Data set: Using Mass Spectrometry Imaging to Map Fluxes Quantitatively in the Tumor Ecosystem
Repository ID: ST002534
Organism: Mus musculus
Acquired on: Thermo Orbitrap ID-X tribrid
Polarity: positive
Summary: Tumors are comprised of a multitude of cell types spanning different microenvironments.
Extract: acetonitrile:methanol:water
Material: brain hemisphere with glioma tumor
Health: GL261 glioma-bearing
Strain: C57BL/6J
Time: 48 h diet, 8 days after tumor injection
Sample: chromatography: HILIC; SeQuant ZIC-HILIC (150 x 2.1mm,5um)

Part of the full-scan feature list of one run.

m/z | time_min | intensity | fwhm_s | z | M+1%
102.091 | 5.40 | 2.9e5 | 11 | - | -
103.039 | 5.40 | 2.7e5 | 9 | - | -
147.044 | 5.40 | 2.6e5 | 11 | 1 | 9
162.106 | 5.40 | 2.2e5 | 13 | - | -
95.049 | 5.40 | 1.9e5 | 13 | - | -
354.134 | 5.40 | 1.8e5 | 11 | 1 | 30
173.477 | 5.40 | 1.7e5 | 13 | - | -
162.122 | 5.40 | 1.4e5 | 9 | - | -
162.120 | 5.40 | 1.2e5 | 11 | - | -
349.118 | 5.40 | 1.2e5 | 15 | - | -
162.105 | 5.40 | 9.7e4 | 17 | - | -
147.120 | 5.40 | 9.3e4 | 7 | - | -
136.074 | 5.43 | 2.1e5 | 9 | - | -
91.053 | 5.43 | 1.7e5 | 11 | - | -
353.131 | 5.43 | 1.2e5 | 13 | - | -
352.128 | 5.43 | 1.1e5 | 13 | - | -
160.130 | 5.43 | 9.4e4 | 15 | - | -
160.133 | 5.46 | 1.1e7 | 7 | 1 | 7
146.118 | 5.46 | 3.4e6 | 7 | 1 | 8
310.113 | 5.46 | 1.2e5 | 13 | - | -
351.124 | 5.46 | 1.2e5 | 13 | - | -
274.092 | 5.49 | 1.6e5 | 11 | - | -
332.095 | 5.49 | 9.1e4 | 15 | - | -
92.037 | 5.52 | 5.4e5 | 7 | - | -
146.980 | 5.52 | 1.7e5 | 8 | - | -
79.042 | 5.52 | 1.2e5 | 9 | - | -
104.070 | 5.55 | 2.9e5 | 9 | 1 | 5
212.092 | 5.55 | 1.1e5 | 8 | - | -
104.069 | 5.55 | 8.9e4 | 8 | - | -
104.071 | 5.62 | 4.2e5 | 17 | 1 | 4
81.045 | 5.65 | 1.2e5 | 17 | - | -
175.108 | 5.68 | 1.7e5 | 8 | 1 | 7
102.128 | 5.68 | 1.3e5 | 19 | - | -
79.042 | 5.68 | 1.3e5 | 32 | - | -
171.113 | 5.68 | 1.3e5 | 32 | - | -
91.029 | 5.68 | 1.1e5 | 19 | - | -
122.096 | 5.68 | 9.9e4 | 15 | - | -
290.135 | 5.71 | 1.0e5 | 12 | - | -
180.065 | 5.71 | 1.0e5 | 8 | 1 | 12
198.076 | 5.71 | 9.1e4 | 8 | 1 | 10
92.037 | 5.78 | 5.6e5 | 17 | - | -
91.029 | 5.81 | 1.2e5 | 27 | 1 | 4
122.096 | 5.81 | 1.0e5 | 10 | - | -
104.071 | 5.87 | 3.9e5 | 8 | 1 | 4
102.128 | 5.87 | 1.8e5 | 27 | - | -
385.129 | 5.90 | 1.2e5 | 10 | 1 | 27
120.064 | 5.97 | 1.3e6 | 6 | 1 | 3
212.092 | 5.97 | 2.5e5 | 9 | 1 | 9
92.036 | 5.97 | 1.2e5 | 11 | - | -
126.022 | 6.00 | 1.0e7 | 7 | - | -
120.066 | 6.00 | 6.1e6 | 11 | 1 | 1
102.055 | 6.00 | 1.6e6 | 7 | 1 | 3
212.095 | 6.00 | 1.3e6 | 15 | 1 | 6
74.060 | 6.00 | 1.2e6 | 9 | 1 | 1
102.054 | 6.00 | 4.1e5 | 7 | 1 | 12
74.060 | 6.00 | 3.9e5 | 13 | 1 | 4
348.062 | 6.00 | 1.5e5 | 12 | 1 | 22
126.021 | 6.03 | 2.8e6 | 5 | 1 | 13
120.064 | 6.03 | 1.3e6 | 11 | 1 | 3
495.110 | 6.03 | 2.2e5 | 9 | - | -
245.080 | 6.03 | 1.7e5 | 9 | - | -
620.125 | 6.03 | 1.1e5 | 11 | - | -
354.083 | 6.03 | 1.1e5 | 5 | - | -
559.159 | 6.03 | 1.1e5 | 9 | 1 | 32
348.070 | 6.06 | 3.9e6 | 11 | 1 | 22
353.087 | 6.06 | 2.1e6 | 9 | - | -
251.037 | 6.06 | 1.4e6 | 9 | 1 | 6
354.091 | 6.06 | 9.1e5 | 11 | - | -
352.084 | 6.06 | 8.3e5 | 11 | - | -
351.081 | 6.06 | 8.1e5 | 9 | - | -
355.094 | 6.06 | 6.8e5 | 11 | - | -
501.066 | 6.06 | 5.4e5 | 9 | 1 | 11
356.097 | 6.06 | 3.6e5 | 11 | 1 | 38
108.011 | 6.06 | 3.0e5 | 12 | - | -
376.051 | 6.06 | 2.7e5 | 9 | 1 | 8
626.081 | 6.06 | 2.3e5 | 9 | 1 | 19
136.062 | 6.06 | 1.6e5 | 11 | - | -
723.115 | 6.06 | 8.4e4 | 9 | 1 | 39
126.021 | 6.09 | 2.5e6 | 7 | 1 | 15
132.075 | 6.09 | 1.4e6 | 7 | - | -
132.066 | 6.09 | 2.6e5 | 5 | - | -
261.114 | 6.09 | 2.0e5 | 10 | - | -
598.100 | 6.09 | 9.2e4 | 9 | 1 | 34
258.110 | 6.11 | 1.4e7 | 9 | 1 | 20
261.120 | 6.11 | 9.4e6 | 9 | 1 | 5
104.106 | 6.11 | 1.7e5 | 7 | - | -
135.086 | 6.11 | 1.5e5 | 5 | - | -
184.073 | 6.11 | 1.0e5 | 5 | - | -
90.055 | 6.14 | 2.8e6 | 14 | 1 | 8
230.096 | 6.17 | 1.4e5 | 14 | - | -
132.085 | 6.17 | 1.1e5 | 15 | - | -
132.070 | 6.20 | 2.7e5 | 9 | - | -
389.180 | 6.20 | 1.7e5 | 9 | - | -
392.190 | 6.20 | 1.3e5 | 9 | - | -
132.086 | 6.20 | 1.3e5 | 15 | - | -
132.089 | 6.20 | 8.9e4 | 10 | - | -
133.080 | 6.23 | 1.1e7 | 5 | 1 | 6
263.146 | 6.23 | 1.7e6 | 9 | 1 | 14
90.054 | 6.23 | 1.3e6 | 5 | - | -
132.071 | 6.23 | 4.2e5 | 9 | - | -
314.111 | 6.23 | 3.5e5 | 12 | - | -
132.072 | 6.23 | 3.1e5 | 10 | - | -
115.050 | 6.23 | 1.2e5 | 9 | - | -
132.063 | 6.23 | 8.8e4 | 12 | - | -
132.077 | 6.26 | 1.3e8 | 12 | 1 | 7
132.075 | 6.26 | 2.1e7 | 8 | 1 | 8
90.055 | 6.26 | 6.5e6 | 12 | - | -
133.074 | 6.26 | 1.3e6 | 8 | 1 | 9
114.066 | 6.26 | 1.2e6 | 14 | 1 | 4
313.108 | 6.26 | 9.4e5 | 12 | - | -
308.091 | 6.26 | 8.8e5 | 12 | - | -
312.105 | 6.26 | 7.7e5 | 12 | - | -
311.101 | 6.26 | 7.2e5 | 12 | - | -
310.098 | 6.26 | 6.1e5 | 12 | - | -
309.095 | 6.26 | 3.5e5 | 12 | - | -
173.477 | 6.26 | 3.1e5 | 9 | - | -
315.115 | 6.26 | 2.1e5 | 10 | - | -
144.982 | 6.26 | 2.0e5 | 12 | - | -
525.285 | 6.26 | 1.8e5 | 7 | - | -
133.072 | 6.26 | 1.7e5 | 14 | - | -
114.065 | 6.26 | 1.6e5 | 14 | - | -
179.048 | 6.26 | 1.2e5 | 7 | - | -
122.096 | 6.26 | 1.0e5 | 25 | - | -
84.044 | 6.29 | 1.7e5 | 7 | - | -
110.027 | 6.29 | 1.2e5 | 7 | - | -
92.062 | 6.29 | 1.1e5 | 12 | - | -
148.060 | 6.31 | 2.5e6 | 7 | 1 | 12
149.063 | 6.31 | 1.7e6 | 5 | 1 | 9
150.067 | 6.31 | 1.1e6 | 7 | - | -
131.053 | 6.31 | 4.6e5 | 7 | - | -
148.058 | 6.31 | 3.6e5 | 7 | - | -
669.133 | 6.31 | 2.3e5 | 12 | 1 | 49
173.479 | 6.31 | 1.6e5 | 21 | - | -
86.051 | 6.31 | 1.6e5 | 7 | - | -
133.059 | 6.31 | 1.1e5 | 5 | - | -
674.150 | 6.31 | 9.4e4 | 10 | - | -
664.117 | 6.34 | 2.4e5 | 12 | 1 | 38
102.128 | 6.34 | 1.4e5 | 9 | - | -
103.058 | 6.34 | 1.4e5 | 9 | - | -
104.062 | 6.34 | 9.2e4 | 9 | - | -
150.067 | 6.37 | 1.7e6 | 7 | - | -
131.053 | 6.37 | 1.1e6 | 5 | - | -
102.055 | 6.37 | 3.1e5 | 9 | - | -
110.027 | 6.37 | 3.0e5 | 7 | - | -
217.130 | 6.37 | 2.7e5 | 9 | - | -
130.049 | 6.37 | 2.5e5 | 17 | - | -
152.074 | 6.37 | 1.7e5 | 9 | - | -
129.066 | 6.37 | 1.1e5 | 10 | - | -
218.133 | 6.37 | 1.1e5 | 9 | - | -
148.080 | 6.40 | 2.4e6 | 5 | 1 | 12
149.083 | 6.40 | 1.7e6 | 5 | - | -
148.078 | 6.40 | 3.9e5 | 7 | - | -
84.044 | 6.40 | 3.0e5 | 7 | - | -
219.136 | 6.40 | 1.9e5 | 9 | - | -
103.058 | 6.40 | 1.9e5 | 11 | - | -
79.042 | 6.40 | 1.1e5 | 11 | - | -
282.120 | 6.40 | 1.1e5 | 11 | - | -
101.071 | 6.43 | 1.8e5 | 7 | - | -
102.128 | 6.43 | 1.7e5 | 15 | 1 | 8
87.054 | 6.43 | 1.5e5 | 9 | - | -
130.050 | 6.46 | 1.1e7 | 9 | 1 | 10
150.086 | 6.46 | 2.4e6 | 7 | 1 | 6
84.044 | 6.46 | 2.3e6 | 10 | 1 | 12
133.060 | 6.46 | 2.3e6 | 9 | 1 | 3
85.048 | 6.46 | 1.5e6 | 12 | - | -
86.051 | 6.46 | 7.6e5 | 9 | - | -
104.070 | 6.46 | 1.8e5 | 9 | - | -
102.074 | 6.46 | 1.6e5 | 5 | - | -
103.078 | 6.46 | 9.2e4 | 7 | - | -
130.049 | 6.49 | 1.7e6 | 14 | - | -
84.044 | 6.49 | 4.6e5 | 9 | - | -
87.055 | 6.49 | 2.2e5 | 10 | - | -
184.073 | 6.52 | 4.4e6 | 7 | 1 | 8
132.057 | 6.52 | 4.2e6 | 12 | 1 | 8
147.074 | 6.52 | 1.5e6 | 7 | - | -
85.048 | 6.52 | 1.2e6 | 10 | - | -
87.043 | 6.52 | 3.8e5 | 5 | - | -
86.059 | 6.52 | 3.3e5 | 7 | - | -
88.067 | 6.52 | 2.7e5 | 5 | - | -
147.073 | 6.52 | 2.2e5 | 5 | - | -
90.054 | 6.52 | 1.3e5 | 7 | - | -
104.070 | 6.54 | 3.9e6 | 5 | 1 | 3
86.060 | 6.54 | 1.7e6 | 7 | - | -
69.033 | 6.54 | 1.7e5 | 7 | - | -
135.048 | 6.54 | 1.1e5 | 7 | - | -
184.073 | 6.57 | 6.9e6 | 10 | 1 | 5
88.067 | 6.57 | 1.4e6 | 5 | 1 | 11
89.070 | 6.57 | 4.8e5 | 7 | 1 | 7
87.063 | 6.57 | 4.7e5 | 8 | - | -
162.076 | 6.57 | 2.0e5 | 12 | - | -
184.071 | 6.60 | 1.2e6 | 7 | - | -
88.047 | 6.60 | 1.2e6 | 5 | - | -
87.063 | 6.60 | 8.1e5 | 8 | - | -
107.079 | 6.60 | 3.9e5 | 7 | - | -
70.037 | 6.60 | 3.0e5 | 10 | - | -
262.051 | 6.60 | 1.9e5 | 36 | 1 | 7
184.069 | 6.60 | 1.7e5 | 10 | 1 | 10
367.139 | 6.60 | 1.7e5 | 12 | 1 | 15
70.036 | 6.60 | 9.6e4 | 7 | - | -
88.048 | 6.63 | 3.6e6 | 10 | 1 | 7
86.060 | 6.63 | 3.0e6 | 12 | 1 | 11
87.063 | 6.63 | 2.5e6 | 10 | - | -
89.051 | 6.63 | 2.1e6 | 7 | 1 | 11
107.081 | 6.63 | 1.3e6 | 10 | - | -
69.034 | 6.63 | 3.6e5 | 9 | - | -
134.045 | 6.63 | 2.5e5 | 12 | - | -
135.048 | 6.63 | 1.3e5 | 9 | - | -
136.052 | 6.63 | 1.1e5 | 10 | - | -
206.055 | 6.63 | 1.0e5 | 12 | - | -
92.037 | 6.66 | 5.4e5 | 43 | 1 | 4
71.040 | 6.66 | 1.7e5 | 14 | - | -
79.042 | 6.66 | 1.4e5 | 21 | - | -
176.103 | 6.66 | 1.3e5 | 12 | - | -
122.096 | 6.66 | 9.3e4 | 9 | - | -
104.070 | 6.71 | 3.3e6 | 12 | 1 | 1
119.063 | 6.74 | 9.6e4 | 7 | - | -
184.073 | 6.77 | 3.9e6 | 16 | - | -
87.044 | 6.77 | 6.7e5 | 11 | - | -
86.060 | 6.77 | 4.3e5 | 16 | - | -
113.107 | 6.77 | 2.8e5 | 11 | 1 | 4
98.984 | 6.77 | 1.6e5 | 9 | - | -
118.059 | 6.77 | 1.1e5 | 9 | - | -
203.114 | 6.77 | 9.6e4 | 11 | 1 | 24
91.029 | 6.77 | 8.9e4 | 26 | - | -
109.060 | 6.77 | 8.5e4 | 11 | - | -
118.061 | 6.80 | 5.8e6 | 7 | 1 | 10
106.050 | 6.80 | 5.4e5 | 9 | - | -
156.077 | 6.80 | 2.6e5 | 13 | 1 | 6
216.063 | 6.80 | 1.8e5 | 13 | 1 | 11
107.053 | 6.80 | 1.7e5 | 9 | - | -
76.039 | 6.80 | 1.6e5 | 9 | 1 | 11
219.073 | 6.80 | 8.5e4 | 13 | - | -
118.061 | 6.83 | 6.0e6 | 11 | - | -
118.060 | 6.83 | 1.2e6 | 7 | - | -
106.050 | 6.83 | 4.0e5 | 5 | - | -
113.107 | 6.83 | 3.0e5 | 9 | 1 | 4
106.049 | 6.83 | 8.4e4 | 7 | - | -
119.065 | 6.86 | 2.0e6 | 9 | 1 | 15
110.071 | 6.86 | 1.6e5 | 11 | 1 | 5
227.114 | 6.90 | 4.6e5 | 11 | 1 | 19
489.115 | 6.90 | 1.8e5 | 9 | 1 | 27
230.124 | 6.90 | 1.2e5 | 11 | 1 | 5
160.080 | 6.96 | 3.6e5 | 7 | 1 | 18
560.079 | 6.96 | 1.3e5 | 9 | 1 | 27
79.042 | 6.96 | 1.1e5 | 22 | - | -
81.045 | 6.96 | 1.1e5 | 36 | - | -
159.076 | 6.99 | 1.3e6 | 9 | 1 | 4
177.106 | 6.99 | 3.9e5 | 7 | 1 | 18
565.096 | 6.99 | 1.3e5 | 11 | 1 | 33
113.071 | 6.99 | 1.2e5 | 7 | - | -
176.101 | 7.02 | 1.9e5 | 13 | 1 | 19
159.074 | 7.02 | 1.4e5 | 7 | - | -
156.077 | 7.05 | 3.7e5 | 20 | 1 | 6
88.112 | 7.05 | 1.2e5 | 20 | - | -
280.149 | 7.05 | 8.9e4 | 9 | - | -
137.046 | 7.08 | 2.3e5 | 6 | 1 | 6
144.982 | 7.08 | 1.4e5 | 51 | - | -
92.036 | 7.08 | 1.2e5 | 40 | - | -
349.054 | 7.11 | 1.0e5 | 9 | 1 | 25
142.026 | 7.14 | 8.5e5 | 13 | 1 | 4
142.025 | 7.18 | 1.2e5 | 7 | 1 | 9
283.045 | 7.18 | 1.1e5 | 9 | 1 | 9
433.054 | 7.21 | 2.5e5 | 11 | - | -
434.057 | 7.21 | 1.3e5 | 9 | - | -
432.050 | 7.21 | 1.0e5 | 11 | - | -
428.037 | 7.24 | 5.2e5 | 11 | 1 | 23
431.047 | 7.24 | 1.0e5 | 11 | - | -
435.060 | 7.24 | 9.3e4 | 9 | - | -
142.025 | 7.27 | 1.4e5 | 17 | - | -
146.117 | 7.27 | 1.2e5 | 9 | 1 | 12
212.092 | 7.27 | 1.1e5 | 22 | 1 | 8
184.073 | 7.33 | 1.1e6 | 17 | - | -
212.095 | 7.33 | 7.0e5 | 52 | 1 | 7
156.077 | 7.33 | 6.1e5 | 9 | - | -
102.128 | 7.33 | 2.2e5 | 17 | - | -
132.077 | 7.36 | 5.3e5 | 22 | - | -
110.071 | 7.36 | 2.6e5 | 9 | - | -
203.053 | 7.39 | 1.2e5 | 9 | 1 | 6
110.071 | 7.42 | 4.3e5 | 8 | 1 | 4
92.037 | 7.42 | 4.1e5 | 43 | - | -
81.045 | 7.42 | 1.1e5 | 24 | - | -
79.042 | 7.42 | 1.0e5 | 18 | - | -
156.077 | 7.48 | 9.4e5 | 9 | - | -
79.042 | 7.51 | 9.7e4 | 27 | - | -
102.128 | 7.55 | 2.5e5 | 25 | 1 | 5
122.096 | 7.55 | 1.1e5 | 97 | - | -
110.070 | 7.58 | 1.2e5 | 10 | - | -
233.150 | 7.61 | 5.1e5 | 12 | 1 | 10
223.075 | 7.61 | 2.5e5 | 12 | 1 | 22
144.102 | 7.61 | 8.9e4 | 10 | 1 | 7
278.994 | 7.61 | 8.8e4 | 12 | 1 | 26
291.130 | 7.71 | 1.1e5 | 11 | - | -
292.133 | 7.71 | 9.7e4 | 11 | - | -
364.065 | 7.74 | 4.2e5 | 11 | 1 | 23
369.082 | 7.74 | 1.7e5 | 11 | - | -
152.057 | 7.74 | 1.2e5 | 10 | - | -
367.075 | 7.74 | 9.5e4 | 11 | - | -
368.079 | 7.74 | 8.4e4 | 11 | - | -
110.071 | 7.77 | 4.5e5 | 13 | 1 | 4
156.077 | 7.80 | 9.4e5 | 29 | - | -
110.071 | 7.87 | 4.3e5 | 23 | 1 | 5
110.070 | 7.90 | 1.2e5 | 10 | - | -
144.982 | 7.93 | 1.3e5 | 10 | - | -
102.128 | 7.96 | 2.7e5 | 17 | 1 | 5
81.045 | 7.96 | 9.6e4 | 50 | - | -
79.042 | 7.96 | 9.2e4 | 61 | 1 | 5
508.003 | 8.00 | 1.5e5 | 11 | 1 | 25
88.112 | 8.00 | 1.4e5 | 21 | 1 | 5
242.642 | 8.03 | 9.7e4 | 12 | 2 | 27
327.080 | 8.16 | 8.4e4 | 10 | 1 | 18
158.960 | 8.25 | 1.1e5 | 6 | - | -
198.953 | 8.25 | 1.0e5 | 6 | - | -
92.037 | 8.28 | 3.2e5 | 17 | - | -
144.982 | 8.28 | 1.3e5 | 15 | - | -
158.961 | 8.31 | 2.6e5 | 6 | - | -
176.971 | 8.35 | 2.8e6 | 8 | 1 | 1
352.935 | 8.35 | 1.1e6 | 42 | - | -
193.998 | 8.35 | 1.0e5 | 36 | - | -
176.969 | 8.38 | 5.7e5 | 21 | 1 | 4
528.899 | 8.38 | 1.6e5 | 42 | 1 | 4
352.928 | 8.38 | 9.3e4 | 19 | - | -
92.037 | 8.44 | 3.0e5 | 11 | - | -
144.982 | 8.54 | 1.3e5 | 13 | - | -
102.128 | 8.54 | 9.0e4 | 36 | - | -
158.961 | 8.60 | 2.0e5 | 19 | - | -
88.112 | 8.63 | 1.5e5 | 48 | - | -
92.037 | 8.69 | 2.8e5 | 12 | - | -
156.077 | 8.76 | 1.5e5 | 19 | 1 | 5
92.037 | 8.85 | 3.1e5 | 44 | 1 | 4
144.982 | 8.85 | 1.4e5 | 36 | 1 | 4
104.106 | 8.89 | 2.0e5 | 8 | - | -
104.106 | 9.05 | 1.8e6 | 8 | 1 | 13
105.110 | 9.05 | 7.7e5 | 8 | 1 | 3
104.106 | 9.08 | 3.3e6 | 13 | 1 | 7
104.107 | 9.14 | 1.2e7 | 13 | 1 | 0
105.110 | 9.14 | 9.5e5 | 11 | 1 | 5
104.107 | 9.20 | 1.1e7 | 13 | 1 | 0
176.971 | 9.27 | 1.6e6 | 58 | - | -
158.961 | 9.33 | 1.4e5 | 35 | - | -
158.961 | 9.78 | 1.2e5 | 21 | - | -
189.160 | 9.91 | 2.7e5 | 12 | 1 | 11
92.037 | 9.98 | 2.3e5 | 25 | 1 | 5
122.096 | 9.98 | 9.9e4 | 39 | - | -
176.971 | 10.01 | 1.4e6 | 8 | 1 | 1
158.961 | 10.01 | 1.2e5 | 27 | - | -
176.971 | 10.20 | 1.3e6 | 10 | 1 | 1
92.037 | 10.27 | 2.2e5 | 12 | - | -
158.961 | 10.33 | 1.2e5 | 18 | - | -
100.112 | 10.46 | 1.2e5 | 14 | 1 | 5
176.971 | 10.63 | 1.4e6 | 10 | 1 | 1
198.953 | 10.63 | 1.7e5 | 91 | - | -
100.112 | 10.63 | 1.5e5 | 19 | 1 | 6
137.071 | 10.63 | 9.6e4 | 10 | 1 | 9
176.971 | 10.76 | 1.3e6 | 8 | - | -
144.982 | 10.79 | 1.9e5 | 101 | - | -
158.961 | 10.79 | 1.2e5 | 64 | - | -
122.096 | 10.79 | 9.8e4 | 62 | - | -
176.971 | 10.85 | 1.3e6 | 12 | - | -
92.037 | 10.85 | 1.9e5 | 58 | - | -
147.113 | 11.05 | 4.0e5 | 12 | 1 | 5
122.096 | 11.27 | 9.9e4 | 10 | - | -
176.971 | 11.31 | 1.3e6 | 25 | - | -
144.982 | 11.40 | 2.2e5 | 41 | - | -
146.980 | 11.40 | 9.3e4 | 51 | - | -
175.119 | 11.47 | 7.5e5 | 12 | 1 | 19
175.117 | 11.47 | 1.0e5 | 12 | 1 | 18
176.971 | 11.63 | 1.3e6 | 12 | 1 | 1
122.096 | 11.63 | 8.8e4 | 39 | - | -
176.971 | 11.79 | 1.3e6 | 12 | 1 | 1
158.961 | 11.83 | 1.2e5 | 31 | - | -
198.953 | 11.99 | 1.8e5 | 78 | 1 | 1
176.971 | 12.02 | 1.3e6 | 12 | - | -
92.037 | 12.02 | 1.4e5 | 27 | - | -
176.971 | 12.25 | 1.3e6 | 10 | 1 | 1
198.953 | 12.28 | 1.9e5 | 27 | - | -
92.037 | 12.44 | 1.3e5 | 43 | - | -
146.980 | 12.48 | 8.9e4 | 10 | - | -
146.980 | 12.64 | 1.1e5 | 47 | 1 | 3
198.953 | 12.74 | 2.0e5 | 12 | - | -
158.961 | 12.74 | 9.9e4 | 23 | - | -
122.096 | 12.77 | 8.5e4 | 55 | 1 | 7
176.971 | 12.80 | 1.2e6 | 29 | - | -
144.982 | 12.80 | 2.3e5 | 60 | - | -
198.953 | 12.93 | 2.2e5 | 12 | 1 | 1
128.953 | 13.03 | 1.8e5 | 6 | - | -
128.953 | 13.09 | 5.5e5 | 6 | 1 | 2
234.077 | 13.16 | 9.0e4 | 17 | 1 | 6
128.953 | 13.22 | 3.6e6 | 8 | 1 | 1
242.917 | 13.26 | 2.1e5 | 27 | 1 | 1
264.899 | 13.26 | 1.4e5 | 27 | - | -
234.914 | 13.26 | 1.0e5 | 15 | - | -
446.846 | 13.26 | 9.1e4 | 17 | 1 | 6
234.918 | 13.29 | 7.8e5 | 15 | 1 | 2
274.910 | 13.29 | 7.0e5 | 15 | 1 | 2
168.946 | 13.29 | 4.0e5 | 13 | - | -
340.882 | 13.29 | 3.4e5 | 15 | 1 | 3
220.935 | 13.29 | 2.9e5 | 31 | - | -
380.875 | 13.29 | 1.4e5 | 17 | 1 | 3
286.881 | 13.29 | 9.2e4 | 27 | - | -
144.982 | 13.35 | 2.2e5 | 6 | 1 | 3
